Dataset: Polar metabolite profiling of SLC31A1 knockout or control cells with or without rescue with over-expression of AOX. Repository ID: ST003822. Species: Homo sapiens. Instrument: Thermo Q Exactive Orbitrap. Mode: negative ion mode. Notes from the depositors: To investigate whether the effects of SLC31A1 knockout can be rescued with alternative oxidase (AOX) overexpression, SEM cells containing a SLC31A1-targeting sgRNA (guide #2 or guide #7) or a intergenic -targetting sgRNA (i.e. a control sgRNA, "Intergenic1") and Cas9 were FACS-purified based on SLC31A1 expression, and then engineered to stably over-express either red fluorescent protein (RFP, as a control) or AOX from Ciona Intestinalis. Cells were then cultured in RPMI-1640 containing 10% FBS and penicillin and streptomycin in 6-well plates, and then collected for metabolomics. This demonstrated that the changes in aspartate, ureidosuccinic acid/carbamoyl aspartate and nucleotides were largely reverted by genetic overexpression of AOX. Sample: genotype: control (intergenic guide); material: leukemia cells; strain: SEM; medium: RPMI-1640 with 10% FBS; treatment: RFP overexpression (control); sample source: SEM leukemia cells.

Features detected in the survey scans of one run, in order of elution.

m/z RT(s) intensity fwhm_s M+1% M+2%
152.985 381 7.3e5 15 - -
306.841 381 2.2e5 5 - -
394.882 382 7.2e5 10 - -
584.977 382 2.4e5 21 - -
153.993 383 1.1e6 18 - -
87.996 383 8.5e5 9 - -
307.003 383 6.7e5 15 - -
257.875 383 4.7e5 16 - -
243.990 383 4.5e5 22 - -
307.130 383 3.1e5 17 - -
394.897 384 1.3e6 30 - -
257.872 386 6.6e5 12 - -
232.986 386 4.5e5 11 - -
139.985 386 4.0e5 16 - -
395.036 387 1.3e6 24 - -
257.959 387 9.4e5 12 - -
396.022 387 5.6e5 46 - -
154.985 387 1.1e6 10 - -
368.011 387 5.3e5 16 - -
214.987 387 4.7e5 9 - -
258.094 387 4.6e5 16 - -
94.996 387 4.6e5 12 - -
177.979 387 4.1e5 31 - -
88.107 387 3.7e5 22 - -
212.018 387 3.6e5 7 - -
156.996 387 3.3e5 33 - -
225.997 387 2.8e5 7 - -
307.004 389 8.0e5 10 - -
154.997 389 7.6e5 10 - -
156.001 389 4.1e5 50 - -
217.021 389 3.8e5 9 - -
214.995 389 2.8e5 6 - -
76.748 389 2.2e5 9 - -
395.180 390 1.2e6 8 22 -
152.985 390 9.6e5 16 - -
416.947 390 7.0e5 43 - -
277.996 390 6.2e5 12 - -
795.942 390 4.5e5 13 - -
153.946 390 3.3e5 19 - -
88.107 390 3.1e5 9 - -
